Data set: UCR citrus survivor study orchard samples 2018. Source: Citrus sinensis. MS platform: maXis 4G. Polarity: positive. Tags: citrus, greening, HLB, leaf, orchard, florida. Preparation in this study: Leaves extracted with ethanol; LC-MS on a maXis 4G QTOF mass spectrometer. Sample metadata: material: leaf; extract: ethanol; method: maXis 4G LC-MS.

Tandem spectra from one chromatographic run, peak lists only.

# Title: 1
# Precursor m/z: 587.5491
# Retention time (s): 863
m/z (Th)	I
163.9359	9.6
266.0870	9.0
321.1740	12.0
325.1660	16.4
341.1573	13.0
490.4152	8.8
517.0903	9.0
585.3010	19.5
585.5381	13.4
587.5491	100.0

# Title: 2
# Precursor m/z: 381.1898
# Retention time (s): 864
m/z (Th)	I
123.0383	22.5
177.0885	18.2
311.1170	12.8
313.1483	50.2
321.1274	12.0
323.1405	16.1
379.1709	29.3
379.2055	17.4
379.2484	17.2
381.1878	100.0

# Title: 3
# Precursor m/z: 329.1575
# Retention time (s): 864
m/z (Th)	I
123.0404	24.8
197.0807	31.6
203.0325	23.2
211.0833	41.9
239.0724	42.3
253.1018	35.5
271.1008	22.3
297.1105	29.7
327.1591	98.7
329.1601	100.0

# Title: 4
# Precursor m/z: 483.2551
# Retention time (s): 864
m/z (Th)	I
123.0456	27.0
235.1296	28.8
253.0913	25.7
295.1488	32.3
297.1277	23.4
309.1326	29.2
351.1494	28.3
367.1803	27.9
481.2481	100.0
483.2545	88.5

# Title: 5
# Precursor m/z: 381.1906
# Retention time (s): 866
m/z (Th)	I
137.0567	38.8
197.0764	79.4
209.0794	40.6
237.1116	80.0
291.1544	38.8
313.1451	100.0
321.1649	45.4
323.1508	59.4
379.1670	53.3
379.2500	55.7

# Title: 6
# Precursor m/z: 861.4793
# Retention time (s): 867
m/z (Th)	I
253.1091	3.2
270.9828	8.4
329.0238	4.5
330.0350	3.2
583.2578	19.4
584.2694	3.6
605.2385	7.1
858.4200	3.2
858.6875	2.9
861.4799	100.0

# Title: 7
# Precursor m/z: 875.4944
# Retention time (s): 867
m/z (Th)	I
250.9265	7.9
256.2652	9.4
270.9900	8.7
338.0360	12.7
469.2858	9.4
597.2726	11.2
605.2403	8.9
871.7785	8.4
873.4401	22.1
875.4883	100.0

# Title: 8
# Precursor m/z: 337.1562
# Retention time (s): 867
m/z (Th)	I
101.0585	48.7
163.0776	64.9
189.0585	55.4
205.1178	51.4
235.1350	64.9
263.1694	58.1
265.1036	60.8
335.1450	71.6
335.1825	64.9
335.2136	100.0

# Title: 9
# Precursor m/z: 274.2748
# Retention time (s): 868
m/z (Th)	I
106.0868	9.0
144.0789	4.3
172.0764	4.9
181.0886	4.3
217.0805	3.7
228.0128	4.7
254.2497	4.8
256.1320	11.0
256.2589	6.2
274.2760	100.0

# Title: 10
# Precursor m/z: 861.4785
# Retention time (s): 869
m/z (Th)	I
226.9484	3.9
270.9839	4.9
329.0270	12.5
527.2381	2.5
583.2498	11.2
584.2608	2.9
605.2332	17.3
606.2410	3.8
859.4539	3.4
861.4771	100.0

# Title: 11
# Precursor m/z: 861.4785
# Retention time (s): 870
m/z (Th)	I
123.0434	3.6
270.9853	7.4
323.1956	2.5
329.0273	6.9
583.2507	10.2
584.2560	3.2
605.2328	15.2
606.2433	5.3
607.2439	4.6
861.4794	100.0

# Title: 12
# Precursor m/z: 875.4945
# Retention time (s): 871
m/z (Th)	I
123.0434	6.6
132.9864	6.1
215.0209	5.9
226.9548	20.5
270.9809	15.2
286.9836	5.9
329.0280	19.8
597.2729	8.9
605.2427	22.8
875.4935	100.0
